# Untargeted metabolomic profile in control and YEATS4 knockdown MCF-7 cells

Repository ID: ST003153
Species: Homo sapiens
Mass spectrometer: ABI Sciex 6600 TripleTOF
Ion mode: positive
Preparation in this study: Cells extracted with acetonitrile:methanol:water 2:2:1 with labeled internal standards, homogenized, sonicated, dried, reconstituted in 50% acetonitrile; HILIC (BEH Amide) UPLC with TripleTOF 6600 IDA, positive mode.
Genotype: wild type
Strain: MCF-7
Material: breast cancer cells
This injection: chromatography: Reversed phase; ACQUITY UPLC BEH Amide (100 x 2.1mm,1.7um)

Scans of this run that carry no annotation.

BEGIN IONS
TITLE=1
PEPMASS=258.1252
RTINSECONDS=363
104.1194 100
125.0048 62
86.1001 45
184.0832 23
60.0838 14
166.0720 12
98.9873 5
71.0760 4
45.0362 1
END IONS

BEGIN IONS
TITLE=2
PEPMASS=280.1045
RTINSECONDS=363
104.1108 100
221.0275 38
125.0048 27
86.0988 23
184.0813 7
60.0827 6
166.0702 6
71.0749 2
98.9873 2
END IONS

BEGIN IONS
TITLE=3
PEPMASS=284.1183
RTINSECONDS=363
86.0975 100
125.0033 82
221.0275 49
166.0702 48
104.1079 39
266.1065 32
101.0421 31
184.0813 27
284.1183 25
207.0238 24
END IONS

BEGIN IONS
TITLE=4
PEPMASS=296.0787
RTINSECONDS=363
104.1094 100
86.0975 42
237.0014 10
71.0760 5
125.0001 3
60.0816 2
162.9518 2
166.0702 2
59.0523 2
101.0435 2
END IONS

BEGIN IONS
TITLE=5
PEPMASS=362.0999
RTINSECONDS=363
86.0975 100
344.0864 53
285.0096 50
104.1108 44
166.0702 39
362.0978 38
266.9968 31
266.1019 27
60.0827 21
184.0793 19
END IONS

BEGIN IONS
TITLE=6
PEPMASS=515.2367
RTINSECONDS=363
258.1205 100
104.1094 22
515.2351 1
END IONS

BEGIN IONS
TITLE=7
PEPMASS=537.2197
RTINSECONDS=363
280.1031 100
104.1094 11
221.0254 9
258.1205 4
537.2175 4
86.0988 1
END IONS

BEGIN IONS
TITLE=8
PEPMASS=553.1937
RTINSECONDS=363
296.0788 100
280.1031 33
104.1108 12
236.9993 7
221.0254 3
537.2142 2
END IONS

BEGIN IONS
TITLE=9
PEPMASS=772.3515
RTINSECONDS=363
515.2383 100
258.1205 15
296.0788 10
104.1108 2
772.3448 1
361.2238 1
END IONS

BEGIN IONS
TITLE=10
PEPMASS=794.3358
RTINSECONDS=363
794.3320 100
537.2175 70
280.1031 8
104.1094 3
515.2319 2
361.2265 1
END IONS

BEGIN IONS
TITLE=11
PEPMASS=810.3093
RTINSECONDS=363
794.3399 100
553.1914 84
537.2175 69
810.3145 37
296.0812 31
280.1007 6
361.2212 4
104.1122 3
END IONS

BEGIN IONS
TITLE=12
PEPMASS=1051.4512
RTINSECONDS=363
1051.4512 100
794.3320 51
553.1914 3
537.2142 1
296.0764 1
810.3065 1
END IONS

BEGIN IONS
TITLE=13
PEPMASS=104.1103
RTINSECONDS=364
58.0660 100
60.0837 89
45.0334 37
44.0504 31
104.1121 9
42.0350 7
59.0749 7
88.0817 4
43.0184 2
45.9919 2
END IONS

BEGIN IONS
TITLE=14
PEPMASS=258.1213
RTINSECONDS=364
104.1193 100
125.0047 86
86.0987 61
184.0810 29
60.0826 19
166.0681 18
98.9872 6
71.0748 5
45.0352 2
END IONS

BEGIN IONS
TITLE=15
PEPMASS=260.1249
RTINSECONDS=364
104.1092 100
86.0987 33
125.0047 31
184.0810 13
60.0826 9
106.1149 8
127.0082 8
166.0699 7
105.1125 6
71.0748 4
END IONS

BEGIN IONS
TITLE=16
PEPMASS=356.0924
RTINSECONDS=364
104.1107 100
162.9533 34
125.0031 8
127.0082 8
192.9605 7
236.9925 6
105.1125 6
106.1149 5
86.0987 5
186.0790 5
END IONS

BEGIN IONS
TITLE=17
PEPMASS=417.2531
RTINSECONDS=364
160.1383 100
104.1107 4
101.0618 3
162.9480 3
60.0848 1
71.0854 1
105.1169 1
192.9644 1
221.0397 1
280.1098 1
END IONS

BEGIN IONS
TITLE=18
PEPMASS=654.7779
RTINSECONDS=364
526.2182 100
104.1092 39
526.7148 25
258.1134 20
160.1418 6
280.0980 4
397.6636 4
537.2168 4
101.0603 2
272.1326 2
END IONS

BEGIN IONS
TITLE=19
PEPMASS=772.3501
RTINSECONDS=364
515.2313 100
258.1179 12
104.1092 1
772.3478 1
END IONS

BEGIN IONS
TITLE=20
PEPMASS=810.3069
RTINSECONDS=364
553.1874 100
810.3015 47
296.0760 44
515.2344 32
258.1179 5
104.1092 3
361.2234 2
772.3517 1
END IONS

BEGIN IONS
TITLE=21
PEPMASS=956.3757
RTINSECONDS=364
956.3765 100
553.1973 94
810.2935 47
296.0760 28
699.2604 11
751.2277 6
104.1107 4
361.2180 4
707.2098 4
272.1349 3
END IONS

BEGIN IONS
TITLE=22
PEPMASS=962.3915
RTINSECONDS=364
962.3880 100
705.2789 52
794.3388 18
956.3896 9
537.2200 6
802.2844 5
280.1004 4
959.4125 4
448.1723 2
545.1942 2
END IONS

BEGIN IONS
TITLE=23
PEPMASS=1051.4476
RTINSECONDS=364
1051.4452 100
794.3348 50
537.2200 2
962.3923 1
END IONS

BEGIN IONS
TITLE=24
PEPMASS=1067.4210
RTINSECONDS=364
1051.4452 100
1067.4279 53
794.3230 52
810.2975 36
553.1874 4
296.0833 2
537.2168 2
795.3373 2
1052.4570 2
280.0957 1
END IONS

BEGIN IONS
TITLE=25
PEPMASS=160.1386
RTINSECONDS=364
55.0572 100
60.0837 51
83.0538 31
101.0618 30
59.0500 27
43.0193 8
58.0660 7
160.1365 5
44.0513 4
45.0588 3
END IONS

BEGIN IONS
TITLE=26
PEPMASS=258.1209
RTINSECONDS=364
104.1178 100
125.0047 86
86.0987 63
184.0810 31
60.0826 21
166.0681 18
98.9872 6
71.0748 5
45.0352 2
END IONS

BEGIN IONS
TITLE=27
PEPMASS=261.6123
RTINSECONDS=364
104.1107 100
86.0987 41
125.0047 35
184.0810 14
60.0826 9
166.0681 9
71.0748 4
98.9858 4
END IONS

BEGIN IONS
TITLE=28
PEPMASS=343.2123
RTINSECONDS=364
86.0987 100
104.1078 17
71.0748 10
125.0078 10
56.0502 7
151.0014 7
56.9396 3
61.8869 3
72.8895 3
76.9385 3
END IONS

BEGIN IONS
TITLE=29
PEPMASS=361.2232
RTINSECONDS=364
104.1092 100
86.0987 28
343.0882 16
265.1075 11
184.0810 10
166.0699 10
284.0208 9
221.0251 8
266.0030 7
125.0015 6
END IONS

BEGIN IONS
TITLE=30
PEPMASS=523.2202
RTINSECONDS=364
310.1316 100
523.2243 62
464.1461 57
240.1051 30
266.1085 24
104.1092 24
86.0987 22
369.2053 11
258.1179 4
122.0712 3
END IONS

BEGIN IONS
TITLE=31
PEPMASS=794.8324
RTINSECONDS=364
537.2200 100
538.2140 44
280.1027 31
104.1092 12
221.0251 4
281.1103 3
361.2180 3
272.1326 1
362.2203 1
END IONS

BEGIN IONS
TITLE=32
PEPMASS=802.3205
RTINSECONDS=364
537.2168 100
794.3309 84
795.3452 73
802.3202 59
538.2173 51
545.1974 35
280.1027 24
553.2072 18
296.0760 15
361.2207 12
END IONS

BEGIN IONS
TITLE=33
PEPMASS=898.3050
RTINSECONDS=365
802.3162 100
641.1918 31
898.3083 23
545.1942 22
794.3270 9
537.2070 7
280.1051 5
553.2138 5
296.0784 4
384.0773 4
END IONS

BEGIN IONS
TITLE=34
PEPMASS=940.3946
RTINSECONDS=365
794.3151 100
940.4021 27
683.2761 9
802.3282 8
735.2281 5
104.1107 4
641.2024 3
898.3168 3
438.0903 2
537.2038 2
END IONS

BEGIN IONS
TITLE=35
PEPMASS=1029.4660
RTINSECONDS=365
515.2249 100
772.3478 95
1029.4731 90
794.3111 32
940.4064 8
258.1201 6
104.1121 3
744.5173 3
1026.2965 3
83.9811 2
END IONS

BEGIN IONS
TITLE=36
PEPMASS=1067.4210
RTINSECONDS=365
1067.4279 100
810.3015 74
1029.4686 13
553.1874 9
515.2313 9
772.3595 6
232.0147 2
802.2326 2
811.3259 2
996.3177 2
END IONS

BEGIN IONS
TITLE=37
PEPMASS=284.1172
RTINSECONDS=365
86.0989 100
125.0034 62
101.0436 43
166.0685 41
266.1114 37
184.0795 25
207.0301 25
284.1186 16
104.1095 15
60.0817 14
END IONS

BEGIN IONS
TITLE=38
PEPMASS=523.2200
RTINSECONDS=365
310.1348 100
523.2127 94
464.1412 60
266.1068 39
104.1095 35
369.2116 25
240.1013 21
86.1002 19
280.1058 8
122.0746 5
END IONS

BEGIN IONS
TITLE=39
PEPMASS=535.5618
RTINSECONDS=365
104.1109 100
310.1422 88
523.2159 84
464.1473 52
266.1022 39
281.0662 39
42.0424 26
105.1114 26
106.1253 26
147.0730 26
END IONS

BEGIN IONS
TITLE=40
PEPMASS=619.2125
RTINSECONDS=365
523.2191 100
258.1185 66
362.1035 55
104.1109 46
280.1034 23
464.1412 22
310.1323 17
344.0841 16
369.2116 13
537.2246 9
END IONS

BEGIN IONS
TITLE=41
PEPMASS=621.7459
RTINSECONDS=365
280.1011 100
537.2116 36
448.1645 21
104.1066 21
538.2284 19
281.1086 16
456.0984 12
523.2255 12
221.0298 9
258.1185 9
END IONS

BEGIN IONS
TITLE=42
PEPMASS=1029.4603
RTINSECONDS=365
515.2293 100
772.3457 84
794.3447 7
1007.3831 7
104.1052 4
258.1117 4
266.0357 4
361.2323 4
387.0365 4
408.4366 4
END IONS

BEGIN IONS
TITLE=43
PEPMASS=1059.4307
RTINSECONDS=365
802.3142 100
1059.4286 91
515.2389 30
1051.4659 28
1029.4575 17
772.3418 14
794.3368 14
810.3034 14
545.1988 10
98.9231 7
END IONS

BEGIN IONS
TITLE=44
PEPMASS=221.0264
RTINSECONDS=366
124.0108 100
104.1095 67
113.9972 67
189.0995 67
56.9684 33
59.0469 33
60.0795 33
84.0457 33
86.0989 33
96.0137 33
END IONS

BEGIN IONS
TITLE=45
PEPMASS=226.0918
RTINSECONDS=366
86.1002 100
125.0034 65
167.0171 40
166.0667 34
71.0738 26
124.0108 26
122.9878 21
104.1095 15
98.9874 12
56.9673 7
END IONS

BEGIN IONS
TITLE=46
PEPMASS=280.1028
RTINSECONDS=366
221.0277 100
104.1095 78
86.0989 27
71.0749 2
176.9987 2
60.0817 2
146.9843 2
280.1058 1
END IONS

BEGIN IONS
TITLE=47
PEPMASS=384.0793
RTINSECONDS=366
104.1095 100
325.0052 99
221.0256 86
86.0989 36
71.0738 5
258.1208 4
265.1059 4
384.0838 4
146.9826 3
60.0828 2
END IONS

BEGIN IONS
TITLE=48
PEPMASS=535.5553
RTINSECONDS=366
325.0128 100
104.1081 57
281.0568 57
105.1128 29
147.0695 29
258.1208 29
360.0739 29
407.1595 29
415.0411 29
45.0184 14
END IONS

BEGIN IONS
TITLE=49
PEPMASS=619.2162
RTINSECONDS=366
523.2224 100
104.1124 68
258.1162 58
280.1058 53
362.0955 52
464.1503 21
310.1422 16
456.0924 14
344.0867 14
537.2083 13
END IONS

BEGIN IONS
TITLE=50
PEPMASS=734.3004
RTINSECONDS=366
537.2181 100
280.1034 48
734.3080 34
477.1842 24
104.1109 10
258.1117 4
523.2224 4
545.1890 4
361.2296 3
221.0277 3
END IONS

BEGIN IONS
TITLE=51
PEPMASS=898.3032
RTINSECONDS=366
802.3182 100
537.2279 49
641.1898 31
545.1922 20
280.0987 18
477.1750 11
734.3004 11
104.1124 5
361.2242 5
384.0700 5
END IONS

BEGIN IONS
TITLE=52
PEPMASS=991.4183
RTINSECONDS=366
991.4200 100
794.3289 87
734.2966 40
537.2148 10
802.3062 7
280.0987 4
104.1124 3
361.2323 2
545.2119 2
641.2040 2
END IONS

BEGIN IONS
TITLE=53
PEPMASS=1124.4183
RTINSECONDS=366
794.3210 100
991.4067 71
867.2867 70
734.3042 59
875.2556 59
978.3475 59
104.1081 35
537.2051 35
159.9857 23
194.9515 23
END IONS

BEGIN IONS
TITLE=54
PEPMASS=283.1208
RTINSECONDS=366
86.0989 100
125.0034 67
166.0704 51
265.1105 33
184.0777 25
100.0488 24
206.0324 18
98.9861 9
104.1095 9
60.0861 6
END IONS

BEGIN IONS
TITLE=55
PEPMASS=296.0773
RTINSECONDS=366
104.1095 100
86.0989 29
236.9996 4
60.0828 2
71.0761 2
END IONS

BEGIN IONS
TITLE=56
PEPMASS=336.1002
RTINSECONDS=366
104.1095 100
184.9711 55
86.0989 45
202.9836 35
262.0622 12
182.0886 6
60.0839 5
71.0750 5
158.9529 5
237.0083 5
END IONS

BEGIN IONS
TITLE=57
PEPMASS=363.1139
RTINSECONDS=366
286.0098 100
86.0989 93
345.0860 76
87.1033 66
125.0034 53
166.0668 47
184.0796 37
268.0016 33
167.0698 25
104.1109 21
END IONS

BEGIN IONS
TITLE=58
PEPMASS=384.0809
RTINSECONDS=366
325.0052 100
86.0989 11
265.1174 4
104.1124 3
280.9768 3
126.0553 2
146.9895 2
167.0680 2
180.0274 2
258.1253 2
END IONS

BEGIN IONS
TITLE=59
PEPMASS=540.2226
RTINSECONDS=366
283.1080 100
282.1063 95
281.1064 59
280.0988 58
325.0052 52
104.1095 43
221.0278 22
105.1114 15
120.0813 15
224.0362 15
END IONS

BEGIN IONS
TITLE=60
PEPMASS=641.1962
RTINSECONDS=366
384.0783 100
545.1989 37
280.1011 21
325.0052 21
641.1934 11
486.1226 10
104.1095 9
258.1140 5
383.0874 5
86.1028 4
END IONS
